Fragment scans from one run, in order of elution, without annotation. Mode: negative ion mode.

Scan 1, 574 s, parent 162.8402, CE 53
91.991 8
118.994 10
162.840 999

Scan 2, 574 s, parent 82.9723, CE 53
56.983 999
71.946 974

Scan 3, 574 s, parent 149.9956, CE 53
78.105 278
91.992 623
106.006 529
149.996 999

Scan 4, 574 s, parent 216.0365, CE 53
50.477 719
53.490 808
54.568 682
56.539 731
178.757 999

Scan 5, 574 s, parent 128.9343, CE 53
68.191 104
84.944 999
87.255 110
89.493 113
89.667 110
91.994 126
118.008 101
119.716 124
123.237 117

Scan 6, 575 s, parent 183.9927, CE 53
68.996 999
69.999 530
91.992 122
113.990 214

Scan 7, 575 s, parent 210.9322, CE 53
63.090 496
68.996 676
70.097 419
87.009 775
91.988 661
91.993 999
154.949 749
187.187 516

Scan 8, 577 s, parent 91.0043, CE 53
50.467 664
55.959 835
57.441 787
67.630 851
75.279 999

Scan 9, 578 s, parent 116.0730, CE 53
52.599 123
58.336 128
64.564 120
98.541 133
116.073 999

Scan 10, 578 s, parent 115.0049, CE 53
54.167 706
63.754 826
66.401 871
71.014 953
71.241 841
113.203 999

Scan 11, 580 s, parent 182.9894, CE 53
68.996 999
112.987 261

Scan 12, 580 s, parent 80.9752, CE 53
56.769 999

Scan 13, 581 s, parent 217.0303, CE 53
73.041 499
85.931 365
91.990 813
130.088 999
187.110 896

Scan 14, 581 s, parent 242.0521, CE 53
61.988 999

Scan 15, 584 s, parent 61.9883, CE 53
61.988 999

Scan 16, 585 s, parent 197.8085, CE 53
69.051 256
75.010 260
91.991 372
110.044 264
160.843 420
162.841 999
197.810 375

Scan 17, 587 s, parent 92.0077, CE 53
54.116 999
74.474 967

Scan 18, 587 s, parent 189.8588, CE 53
61.988 999
143.866 674
161.877 405
189.861 49

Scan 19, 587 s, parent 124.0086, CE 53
79.958 395
80.966 999
124.009 119

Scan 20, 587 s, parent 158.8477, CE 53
91.989 132
91.993 147
110.116 127
158.848 999

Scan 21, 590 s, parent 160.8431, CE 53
59.979 15
71.014 21
91.991 19
160.843 999

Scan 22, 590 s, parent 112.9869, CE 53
68.996 999
112.987 43

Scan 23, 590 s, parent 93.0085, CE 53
65.015 820
65.999 448
93.010 999

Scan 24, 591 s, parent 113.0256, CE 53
68.996 999

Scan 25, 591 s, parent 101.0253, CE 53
59.018 423
69.913 414
80.021 535
91.991 999

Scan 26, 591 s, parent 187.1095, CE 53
75.045 205
88.041 417
91.993 242
143.120 431
187.110 999

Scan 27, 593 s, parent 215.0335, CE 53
60.525 435
61.310 473
66.124 504
70.960 435
84.324 500
93.988 451
127.240 453
130.788 586
215.034 999

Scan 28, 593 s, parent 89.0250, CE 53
59.014 71
71.014 67
72.993 36
79.936 18
89.025 999

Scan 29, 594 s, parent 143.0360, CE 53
52.282 999
54.764 687
61.507 854
69.637 763
84.279 791
86.725 796
139.886 913

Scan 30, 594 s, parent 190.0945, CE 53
75.013 369
91.992 405
99.056 290
99.062 145
127.078 491
172.072 653
190.095 999

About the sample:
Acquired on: Thermo Q Exactive Orbitrap
Study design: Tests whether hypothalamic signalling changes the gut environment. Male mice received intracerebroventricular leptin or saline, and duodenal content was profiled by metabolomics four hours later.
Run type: pooled QC
This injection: material: Duodenum; treatment group: Quality Control; chromatography: HILIC; Merck SeQuant ZIC-HILIC (150 x 2.1 mm, 5 µm); sample source: Quality Control
Title: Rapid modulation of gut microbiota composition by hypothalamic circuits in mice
